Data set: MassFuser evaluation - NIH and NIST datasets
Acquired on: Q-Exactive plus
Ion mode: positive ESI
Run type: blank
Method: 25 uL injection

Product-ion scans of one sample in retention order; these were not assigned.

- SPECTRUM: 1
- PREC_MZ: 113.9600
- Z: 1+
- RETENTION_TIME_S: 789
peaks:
(55.9350;44)
(62.0242;52)
(71.0294;999)
(71.9296;61)
(72.9374;256)
(80.0346;207)
(90.0008;207)
(90.9476;85)
(91.0009;257)
(99.0060;112)
(100.0059;80)
(100.0244;35)
(113.9638;32)

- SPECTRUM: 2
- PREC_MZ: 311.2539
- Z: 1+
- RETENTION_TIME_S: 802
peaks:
(71.9931;54)
(90.8778;61)
(101.0598;60)
(168.0662;65)
(288.9242;77)
(311.2547;999)

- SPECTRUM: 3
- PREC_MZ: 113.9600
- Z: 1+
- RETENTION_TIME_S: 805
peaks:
(55.9348;38)
(62.0242;31)
(71.0294;999)
(71.9295;49)
(72.9374;195)
(80.0346;217)
(90.0008;202)
(90.9479;71)
(91.0008;204)
(99.0059;118)
(100.0060;50)

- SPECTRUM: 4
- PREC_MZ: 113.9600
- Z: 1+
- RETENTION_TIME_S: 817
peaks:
(55.9349;38)
(62.0242;58)
(71.0294;999)
(71.9296;62)
(72.9374;196)
(80.0345;215)
(90.0008;223)
(90.9477;86)
(91.0008;228)
(99.0060;147)
(100.0060;88)
(100.0242;47)

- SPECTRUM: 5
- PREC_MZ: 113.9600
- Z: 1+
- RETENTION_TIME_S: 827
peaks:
(55.9348;45)
(62.0241;45)
(71.0294;999)
(71.9296;49)
(72.9374;202)
(80.0346;213)
(90.0007;214)
(90.9478;76)
(91.0008;281)
(96.0807;30)
(99.0060;166)
(100.0057;82)
(100.0241;52)

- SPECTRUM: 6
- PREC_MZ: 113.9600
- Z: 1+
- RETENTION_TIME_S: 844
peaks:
(55.9348;54)
(59.0608;35)
(62.0242;45)
(71.0294;999)
(71.9296;85)
(72.9373;201)
(80.0345;196)
(90.0007;310)
(90.9476;99)
(91.0008;284)
(91.9997;34)
(99.0059;146)
(100.0057;80)
(100.0243;42)

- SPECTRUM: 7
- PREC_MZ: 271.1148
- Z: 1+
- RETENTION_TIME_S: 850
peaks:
(84.9598;65)
(128.9813;59)
(166.1192;86)
(248.9002;84)
(271.1145;999)

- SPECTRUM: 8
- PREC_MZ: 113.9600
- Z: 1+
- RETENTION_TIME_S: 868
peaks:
(55.9350;46)
(62.0241;54)
(71.0294;999)
(71.9295;65)
(72.9374;192)
(80.0346;240)
(90.0007;294)
(90.9477;78)
(91.0008;297)
(99.0060;181)
(100.0059;92)
(100.0243;31)

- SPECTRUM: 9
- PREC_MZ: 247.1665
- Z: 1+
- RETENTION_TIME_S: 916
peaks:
(56.9652;51)
(57.0704;51)
(71.0857;47)
(81.0700;37)
(95.0855;67)
(109.1010;32)
(124.0869;999)
(131.0016;115)
(149.0122;348)
(165.1137;30)
(167.0230;91)
(194.1245;123)
(203.1303;59)
(239.2369;32)

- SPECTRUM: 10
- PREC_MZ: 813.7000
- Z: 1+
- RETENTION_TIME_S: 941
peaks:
(86.0965;107)
(125.0000;56)
(184.0734;999)
(185.0768;132)
(186.0783;43)

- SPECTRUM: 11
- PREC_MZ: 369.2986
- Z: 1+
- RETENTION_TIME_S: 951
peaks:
(74.0018;29)
(77.0389;32)
(78.1001;34)
(90.9767;60)
(124.0866;53)
(294.8783;31)
(369.2993;999)

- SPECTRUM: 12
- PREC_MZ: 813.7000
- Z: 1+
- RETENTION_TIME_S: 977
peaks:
(86.0965;116)
(184.0735;999)
(185.0771;133)
(186.0777;46)

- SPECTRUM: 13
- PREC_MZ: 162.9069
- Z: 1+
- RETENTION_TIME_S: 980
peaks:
(72.9379;239)
(80.9457;244)
(84.9602;999)
(96.0829;194)
(105.0338;432)
(113.9637;204)
(117.9800;209)
(121.0166;211)
(122.0722;199)
(135.8652;183)
(139.0268;656)
(139.9825;800)

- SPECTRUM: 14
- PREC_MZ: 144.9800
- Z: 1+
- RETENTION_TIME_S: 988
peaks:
(59.0609;34)
(62.9295;166)
(84.9599;49)
(85.0398;76)
(103.9556;107)
(116.9720;33)
(118.9675;33)
(121.9662;999)
(144.9824;42)

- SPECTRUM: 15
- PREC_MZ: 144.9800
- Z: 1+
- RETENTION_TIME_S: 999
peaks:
(59.0609;34)
(62.9295;173)
(84.9598;44)
(85.0398;71)
(103.9556;110)
(116.9721;34)
(118.9675;33)
(121.9663;999)
(144.9822;37)

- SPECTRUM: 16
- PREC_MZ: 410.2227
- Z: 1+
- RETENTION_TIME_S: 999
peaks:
(55.9352;286)
(72.9378;314)
(90.9483;295)
(113.9638;999)
(128.9641;130)
(129.9718;121)
(131.9743;258)
(131.9882;76)
(133.9675;84)
(151.9774;286)
(155.9870;78)
(169.1528;75)
(201.9926;116)
(240.0815;86)
(364.1921;349)

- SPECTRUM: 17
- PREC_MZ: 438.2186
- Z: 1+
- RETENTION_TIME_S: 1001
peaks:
(55.9349;276)
(71.9299;124)
(72.9373;274)
(73.9455;54)
(89.0600;50)
(89.9400;48)
(90.9478;241)
(107.9508;46)
(113.9639;599)
(113.9768;134)
(125.9618;55)
(128.9641;62)
(129.9717;148)
(131.9509;42)
(131.9747;121)
(131.9872;176)
(133.9668;57)
(141.9588;999)
(147.9825;59)
(151.9768;175)
(159.9694;935)
(184.0183;46)
(227.2011;48)
(266.1696;124)
(310.1578;438)
(311.1625;58)
(342.1501;62)
(397.1939;91)

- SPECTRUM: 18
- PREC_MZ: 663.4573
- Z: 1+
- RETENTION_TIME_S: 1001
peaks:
(57.0704;201)
(66.9171;40)
(116.9840;42)
(327.0790;100)
(383.1402;255)
(439.2043;625)
(495.2664;999)
(496.2698;201)
(551.3306;293)
(552.3389;54)
(607.3920;106)

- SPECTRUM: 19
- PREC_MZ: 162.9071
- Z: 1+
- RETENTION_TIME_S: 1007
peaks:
(84.9597;375)
(105.0334;825)
(113.9642;275)
(121.0159;669)
(121.0760;249)
(122.0711;328)
(124.1425;198)
(139.0268;201)
(139.9824;999)

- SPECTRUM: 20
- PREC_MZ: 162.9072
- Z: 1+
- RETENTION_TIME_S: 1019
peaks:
(55.0824;201)
(84.9600;999)
(88.8774;293)
(90.9769;364)
(102.9708;225)
(105.0339;524)
(113.9640;240)
(117.9792;263)
(121.0163;945)
(122.0710;307)
(123.0790;284)
(139.0267;556)
(139.9822;539)

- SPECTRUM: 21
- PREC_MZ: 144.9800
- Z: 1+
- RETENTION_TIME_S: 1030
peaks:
(62.9295;156)
(85.0398;64)
(103.9557;100)
(121.9663;999)
(144.9823;42)

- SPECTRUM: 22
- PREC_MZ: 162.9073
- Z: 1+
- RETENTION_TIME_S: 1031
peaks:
(75.9651;150)
(77.0017;164)
(84.9599;367)
(104.8607;153)
(105.0337;999)
(121.0159;395)
(139.0267;979)
(139.9821;328)

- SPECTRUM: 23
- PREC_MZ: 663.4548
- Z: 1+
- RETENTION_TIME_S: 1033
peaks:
(57.0705;139)
(59.0072;56)
(75.0250;76)
(128.9204;69)
(190.9834;65)
(327.0774;273)
(360.0259;92)
(383.1410;385)
(439.2025;726)
(446.6828;69)
(495.2668;999)
(496.2688;279)
(551.3279;417)
(607.3930;117)

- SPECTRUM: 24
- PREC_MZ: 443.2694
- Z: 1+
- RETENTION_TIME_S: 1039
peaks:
(56.9655;35)
(59.0499;71)
(90.9771;171)
(94.9758;33)
(104.0233;30)
(323.2256;238)
(324.2308;61)
(336.0830;36)
(341.2365;999)
(349.8160;40)
(359.2099;34)
(359.2455;272)
(397.2635;55)

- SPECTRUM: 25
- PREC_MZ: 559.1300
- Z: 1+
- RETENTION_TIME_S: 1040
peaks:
(82.9452;39)
(90.9767;47)
(91.0572;36)
(225.0639;45)
(335.2665;44)
(559.1309;999)

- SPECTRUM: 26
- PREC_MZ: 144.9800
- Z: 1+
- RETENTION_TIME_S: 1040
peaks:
(59.0609;32)
(62.9295;151)
(85.0398;65)
(103.9556;104)
(116.9720;30)
(121.9663;999)
(144.9823;42)

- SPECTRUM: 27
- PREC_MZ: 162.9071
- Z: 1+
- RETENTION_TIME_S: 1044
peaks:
(72.9373;158)
(78.9093;168)
(87.9166;165)
(90.9767;326)
(105.0337;999)
(113.9638;221)
(116.8739;174)
(121.0161;324)
(139.0263;653)
(139.9821;246)

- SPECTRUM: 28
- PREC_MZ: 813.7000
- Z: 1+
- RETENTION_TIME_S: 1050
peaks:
(86.0966;116)
(125.0001;51)
(184.0735;999)
(185.0770;114)

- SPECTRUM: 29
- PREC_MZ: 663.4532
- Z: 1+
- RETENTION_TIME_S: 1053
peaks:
(57.0704;303)
(206.8904;52)
(219.8097;46)
(247.8391;53)
(327.0788;216)
(383.1416;425)
(439.2043;607)
(495.2661;999)
(496.2675;114)
(551.3297;465)
(552.3289;83)
(557.3345;52)
(607.3908;258)

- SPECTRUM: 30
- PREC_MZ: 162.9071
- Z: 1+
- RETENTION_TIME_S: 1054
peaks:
(71.0322;150)
(84.9601;294)
(90.9768;231)
(105.0336;999)
(113.9640;254)
(121.0164;249)
(121.0760;211)
(122.0839;217)
(139.0272;236)

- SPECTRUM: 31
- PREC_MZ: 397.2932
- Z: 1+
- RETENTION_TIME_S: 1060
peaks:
(67.0029;35)
(75.1084;40)
(86.0967;54)
(90.9765;42)
(91.0640;38)
(97.9663;41)
(184.0735;597)
(262.2528;220)
(283.9077;46)
(335.1951;43)
(397.2931;999)

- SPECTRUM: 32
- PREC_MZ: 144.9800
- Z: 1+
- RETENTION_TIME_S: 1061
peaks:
(62.9295;155)
(85.0398;55)
(103.9556;100)
(121.9662;999)
(144.9822;48)

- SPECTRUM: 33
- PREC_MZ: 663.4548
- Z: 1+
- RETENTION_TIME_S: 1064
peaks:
(51.0133;48)
(57.0703;413)
(72.9379;45)
(103.9588;50)
(211.2140;53)
(251.0471;55)
(327.0779;315)
(383.1435;464)
(439.2026;731)
(495.2666;999)
(496.2707;216)
(551.3272;512)
(607.3948;274)

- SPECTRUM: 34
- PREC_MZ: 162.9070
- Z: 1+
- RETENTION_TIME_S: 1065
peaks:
(53.9932;156)
(90.9768;238)
(105.0337;388)
(112.9671;312)
(113.9636;214)
(120.9503;201)
(121.0165;386)
(139.0268;999)

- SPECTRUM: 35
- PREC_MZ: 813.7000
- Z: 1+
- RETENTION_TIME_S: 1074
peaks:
(86.0966;120)
(125.0000;40)
(184.0735;999)
(185.0771;119)
(186.0777;48)

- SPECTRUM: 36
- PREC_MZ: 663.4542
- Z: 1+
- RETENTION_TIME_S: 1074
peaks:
(53.9252;36)
(57.0704;266)
(77.9866;38)
(80.8984;43)
(327.0774;285)
(383.1417;480)
(384.0141;57)
(384.1439;48)
(439.2023;500)
(440.2068;48)
(495.2664;999)
(496.2662;213)
(529.1260;46)
(551.3284;330)
(607.3906;211)

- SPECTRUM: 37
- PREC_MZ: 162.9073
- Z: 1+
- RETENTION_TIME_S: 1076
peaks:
(84.9597;205)
(90.9765;320)
(105.0337;999)
(113.9643;211)
(117.9802;253)
(121.0165;800)
(121.0761;189)
(122.0713;297)
(139.0271;804)

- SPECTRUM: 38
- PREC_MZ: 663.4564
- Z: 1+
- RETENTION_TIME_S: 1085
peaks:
(57.0705;307)
(58.9520;44)
(129.1005;57)
(201.0992;50)
(252.2019;50)
(327.0761;368)
(373.8075;51)
(383.1408;513)
(439.2045;567)
(460.2458;70)
(490.5453;57)
(495.2659;999)
(496.2686;85)
(551.3314;428)
(552.3309;95)
(607.3931;116)

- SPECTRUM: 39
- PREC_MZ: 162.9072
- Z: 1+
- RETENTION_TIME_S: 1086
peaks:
(89.0671;187)
(90.9771;489)
(105.0337;999)
(121.0162;454)
(121.9573;229)
(139.0269;856)

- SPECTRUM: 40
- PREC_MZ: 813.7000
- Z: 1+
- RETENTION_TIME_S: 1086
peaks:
(86.0966;110)
(124.9999;55)
(184.0735;999)
(185.0768;111)
(186.0785;43)

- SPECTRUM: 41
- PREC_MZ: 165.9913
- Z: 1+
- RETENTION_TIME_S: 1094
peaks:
(81.0424;52)
(83.0606;99)
(84.0446;38)
(84.9599;916)
(102.9704;188)
(107.0605;122)
(115.9643;115)
(120.9808;74)
(124.0871;999)
(125.0709;109)
(125.0822;112)
(125.9863;32)
(133.9745;33)
(143.9972;44)
(148.0869;153)
(149.0710;37)

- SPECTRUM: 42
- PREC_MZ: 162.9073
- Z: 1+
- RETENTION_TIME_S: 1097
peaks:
(62.9124;202)
(73.0290;215)
(90.9768;515)
(96.9099;255)
(105.0340;470)
(121.0161;999)
(122.0714;349)
(139.0268;430)

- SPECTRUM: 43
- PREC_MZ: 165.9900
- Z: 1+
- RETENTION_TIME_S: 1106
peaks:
(59.0610;35)
(81.0427;43)
(83.0605;63)
(84.0445;40)
(84.9599;698)
(102.9703;159)
(107.0604;122)
(115.9644;84)
(120.9806;44)
(124.0871;999)
(125.0711;114)
(125.0823;129)
(148.0871;178)
(149.0714;31)

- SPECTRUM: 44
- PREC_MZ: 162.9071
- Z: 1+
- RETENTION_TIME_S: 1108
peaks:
(81.0446;209)
(90.9766;724)
(105.0336;999)
(121.0165;815)
(122.0716;327)
(139.0274;437)

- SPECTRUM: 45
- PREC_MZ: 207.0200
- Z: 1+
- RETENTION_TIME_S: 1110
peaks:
(80.9480;85)
(83.0607;44)
(84.9599;304)
(115.9642;999)
(124.0872;63)
(125.9865;48)
(133.9748;257)
(143.9965;111)
(148.0871;98)
(149.0601;52)
(165.1138;203)
(165.9913;76)
(166.0978;55)
(184.0016;150)
(190.0979;56)

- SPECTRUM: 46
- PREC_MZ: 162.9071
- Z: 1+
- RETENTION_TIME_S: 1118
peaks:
(50.9621;133)
(90.9764;270)
(105.0336;665)
(113.9637;245)
(121.0162;877)
(122.0711;315)
(136.0865;230)
(139.0267;999)

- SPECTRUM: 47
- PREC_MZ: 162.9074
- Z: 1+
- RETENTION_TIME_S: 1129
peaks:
(58.9990;168)
(90.9769;294)
(105.0336;999)
(121.0161;729)
(121.0760;202)
(122.0712;331)
(129.1053;164)
(139.0266;877)

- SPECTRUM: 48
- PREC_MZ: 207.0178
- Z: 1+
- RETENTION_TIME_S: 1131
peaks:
(80.9482;90)
(84.9599;154)
(115.9642;999)
(124.0871;61)
(133.9749;311)
(148.0873;84)
(149.0602;30)
(156.9911;31)
(165.1138;223)
(165.9911;81)
(166.0976;77)
(184.0017;138)
(190.0976;64)

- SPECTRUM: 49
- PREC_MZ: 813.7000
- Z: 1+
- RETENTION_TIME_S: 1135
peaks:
(86.0967;113)
(124.9999;51)
(184.0735;999)
(185.0774;104)

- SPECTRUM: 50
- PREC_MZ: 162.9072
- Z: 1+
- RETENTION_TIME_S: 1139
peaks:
(90.9768;721)
(105.0337;747)
(113.9635;309)
(121.0165;999)
(121.0764;196)
(122.0715;725)
(139.0270;869)

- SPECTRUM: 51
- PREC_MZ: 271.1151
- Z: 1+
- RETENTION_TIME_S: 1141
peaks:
(58.9990;17)
(59.0639;19)
(135.0027;50)
(158.8546;21)
(197.7860;21)
(225.1103;39)
(230.1403;28)
(271.1147;999)
